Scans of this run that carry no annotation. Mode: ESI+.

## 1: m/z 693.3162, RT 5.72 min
strong (>30%): 365.1369 351.1204
medium (5-30%): 366.1378 352.1293 367.1417 674.4367 691.3787 690.4058 691.4473 368.1570 121.0991 119.0499 353.1213 436.3423 344.1580 475.1921 197.1138 278.1699 244.0625 309.1882 129.0661 341.9449

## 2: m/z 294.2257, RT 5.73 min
strong (>30%): 275.2089 112.0394 277.2198 249.2160 118.0628 279.2339 151.1141 105.0366 155.1054 223.1745 233.1620 237.2202 207.1702 96.0615 139.9405 233.1911 219.1704 153.0964 164.9790 167.1465 237.1731 243.1132

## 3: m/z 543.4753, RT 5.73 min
strong (>30%): 272.2217
medium (5-30%): 273.2239 274.2292 541.3173 173.1290 109.1063 143.1051 493.3268
weak (<5%): 124.0806 225.0598 329.2381 331.1529 379.2104 402.2577 183.1745 95.0863 123.1080 344.1656 467.3028 508.3809

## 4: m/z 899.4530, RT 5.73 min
strong (>30%): 337.2172 277.1992 193.1014 599.2778 129.0693 539.2662 119.0875 818.3944 143.0862 131.0889 719.3226 169.1019 133.0974 221.1292 630.3010 207.1187 211.1468 897.4541 93.0725 250.1759 600.8230 189.1235

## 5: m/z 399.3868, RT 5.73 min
strong (>30%): 296.2955
medium (5-30%): 297.2984

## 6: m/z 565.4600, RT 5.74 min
strong (>30%): 294.2031
medium (5-30%): 295.2077 563.3486 272.2216 511.3465 563.3268 291.1988 555.6802 291.2290 241.0777 151.9890 265.1531 346.1825 486.6549 562.1006 117.0776 221.1162 280.1699 365.1363 121.1022 137.0951 213.1014

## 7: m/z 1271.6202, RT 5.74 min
strong (>30%): 1151.4819 1031.4490 1091.4755 1211.5081 791.3694 1152.4960 1092.4884 1267.5715 1213.5105 141.0700 971.4199 1212.5057 1268.5956 589.3163 911.3947 912.4024 191.1110 1032.4504 281.1292 247.1474 257.1366 410.2564

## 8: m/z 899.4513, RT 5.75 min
strong (>30%): 337.2191 119.0849 599.2955 720.3206 105.0721 91.0581 179.0918 93.0687 479.2318 849.8290 205.0999 235.1468 656.9453 399.3581 221.1370 659.3013 277.1837 419.2184 700.4062 818.3664 338.2169 586.3353

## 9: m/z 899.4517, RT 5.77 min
strong (>30%): 277.1993 145.0990 205.1124 179.0806 818.3904 233.0939 720.3313 278.2008 659.2949 105.0671 209.1091 660.3097 388.7316 737.6791 169.1090 839.3767 897.4949 211.1450 109.0630 181.0965 623.2625 879.5267

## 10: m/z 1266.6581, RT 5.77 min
strong (>30%): 1211.4929 1091.4614 469.2777 271.1452 195.1168 219.1202 1031.4418 257.1516 650.3398 209.1305 912.4167 851.3788 131.0838 273.1673 511.2767 1152.4907 1151.4714 416.2133 529.2903 135.0795 158.1109 260.1316

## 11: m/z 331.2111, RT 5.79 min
strong (>30%): 149.0595 105.0334
medium (5-30%): 289.1572 150.0636 106.0394 177.1599
weak (<5%): 291.1270 248.1609 292.2068 217.1968 277.2191

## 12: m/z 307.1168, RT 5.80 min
strong (>30%): 163.0762 291.1962
medium (5-30%): 105.0325 165.0874 164.0777 153.0928 171.1018 292.1962 263.2014 135.0821 126.0974 219.1409 125.0947 179.1040 163.1124 271.2010 109.1014 245.1915 193.1215 298.1367 238.8724 289.1968

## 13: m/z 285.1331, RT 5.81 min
strong (>30%): 163.0758 105.0335
medium (5-30%): 164.0791 217.2192 106.0384 165.0850 165.1373 183.0969 216.1802 243.1008 283.2014 238.0803 268.2720
weak (<5%): 107.0821 219.1104 267.2003 127.1118 175.1624 191.0890 261.1781 278.1502 161.0419

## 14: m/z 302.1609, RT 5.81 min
strong (>30%): 163.0755
medium (5-30%): 105.0335 164.0792 106.0360
weak (<5%): 261.1107

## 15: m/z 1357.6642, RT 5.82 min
strong (>30%): 1238.5386 1298.5599 1297.5449 1237.5165 1118.4827 1117.4907 1177.4994 1299.5529 1178.5122 1353.6305 1059.4462 998.4691 997.4415
medium (5-30%): 878.4040 235.1534 436.2663 1179.5289 1239.5181 1057.5317 191.1027 555.3472 615.3433

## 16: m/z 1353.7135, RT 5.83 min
strong (>30%): 1237.5165 1297.5403 1117.4668 1177.4926 615.3226 1238.5291 221.1300 1118.4850 95.0508 185.1255 1298.5419 1298.5641 171.1170 239.1431 315.1953
medium (5-30%): 633.3475 937.4307 1059.4550 1238.4579 245.1300 167.0873 310.1762

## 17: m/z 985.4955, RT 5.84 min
strong (>30%): 745.3446 179.0861 363.2338 107.0882 625.3035 746.3444 806.3583 141.0692 225.1595 983.4761 145.0994 193.1025 565.2789 194.1059 983.4268 303.2100 981.4648 287.1546 423.2458 527.6501 983.3824 672.4556

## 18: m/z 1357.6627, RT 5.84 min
strong (>30%): 1297.5426 1298.5669 1237.5157 1238.5208 1177.5054 1353.6284 496.2862
medium (5-30%): 1299.5789 997.4357 169.1030 1057.4684 1178.5051 877.4035 1354.6235 221.1338 269.1256 938.4163 325.1918 1352.5931 257.1345 1117.4883 145.1098

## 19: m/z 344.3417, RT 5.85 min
strong (>30%): 163.0754 105.0340
medium (5-30%): 164.0768 283.2611 106.0386 237.1178 107.0871 117.0698 134.0462 230.1497 342.3052 106.0824 165.0810 303.1662 329.1620 107.0408 214.9307 169.1211 193.0562 209.1608 246.2104 119.0846

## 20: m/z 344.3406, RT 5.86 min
strong (>30%): 163.0755 105.0342
medium (5-30%): 164.0798 106.0368 283.2676 342.2097 147.1141 165.0785 136.9903 120.0956 239.2412 187.0919 211.1294 246.0981 146.0598 275.1705 293.2103 307.2626 125.0324 291.2696 309.1742 149.0084

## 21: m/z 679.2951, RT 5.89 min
strong (>30%): 365.1373 337.1055
medium (5-30%): 366.1393 338.1069 677.3773
weak (<5%): 339.1043

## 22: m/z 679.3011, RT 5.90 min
strong (>30%): 337.1051 365.1363
medium (5-30%): 366.1375 338.1089 367.1378 337.2013
weak (<5%): 317.1822

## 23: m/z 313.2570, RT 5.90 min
strong (>30%): 149.0598 105.0333 106.0856
medium (5-30%): 255.2302 295.0413 255.1532 78.0825 139.0715 151.0076 281.6993 107.8797 228.1243 250.2544 137.1276 297.2413 135.1165 166.9948 195.0476 278.1866 121.0650 197.0101 295.0799

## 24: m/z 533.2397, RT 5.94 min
strong (>30%): 362.1279 503.1370 105.0342
medium (5-30%): 363.1311 531.3696 163.0744 504.1453 341.0725 530.4236 160.9914 498.3850 505.1330 451.2274 494.9619 497.3382 357.2900 364.1226 228.1274 395.2068 425.1889 275.1392 351.1981

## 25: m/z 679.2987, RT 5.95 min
strong (>30%): 337.1052 365.1360
medium (5-30%): 338.1081 366.1379
weak (<5%): 367.1403

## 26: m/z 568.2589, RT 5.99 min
strong (>30%): 149.0594 341.1011 193.0853
medium (5-30%): 105.0335 342.1044 150.0626 566.3351

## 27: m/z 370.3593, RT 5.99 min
strong (>30%): 309.2770 353.2640 105.0345 368.1432 252.2387 251.2398 243.0944
medium (5-30%): 183.1344 269.2725 284.1339 303.1732 333.2363 340.6997 107.0860 141.1249 310.3094 327.6633 354.2660 106.0847 155.0830 169.1600 253.2264

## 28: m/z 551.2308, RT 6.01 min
strong (>30%): 149.0599 193.0862
medium (5-30%): 105.0336 341.1005 150.0625 194.0884 385.1290
weak (<5%): 342.1089

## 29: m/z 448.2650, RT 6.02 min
strong (>30%): 163.0755 149.0578
medium (5-30%): 105.0339 386.7362 121.0628 327.2030 425.6524 211.0928 115.9531 164.0819 213.1421 289.1799 388.2615 423.1580 350.1222 380.2255 165.0888 291.1989 107.0821 185.1689 268.0278 303.2322

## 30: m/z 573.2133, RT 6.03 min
strong (>30%): 365.1341 245.1407 337.1029 149.0594
medium (5-30%): 193.0504 105.0682 338.1015 537.3311 341.0652 264.0876 553.3420 366.1406 233.0779 399.2375 554.3320 438.6964 161.9920 283.1696 393.1700 456.2206 126.1041 559.3795

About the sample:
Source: Homo sapiens
Instrument: maXis
Preparation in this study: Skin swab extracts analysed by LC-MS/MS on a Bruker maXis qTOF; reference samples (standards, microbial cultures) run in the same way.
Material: skin swab
Project: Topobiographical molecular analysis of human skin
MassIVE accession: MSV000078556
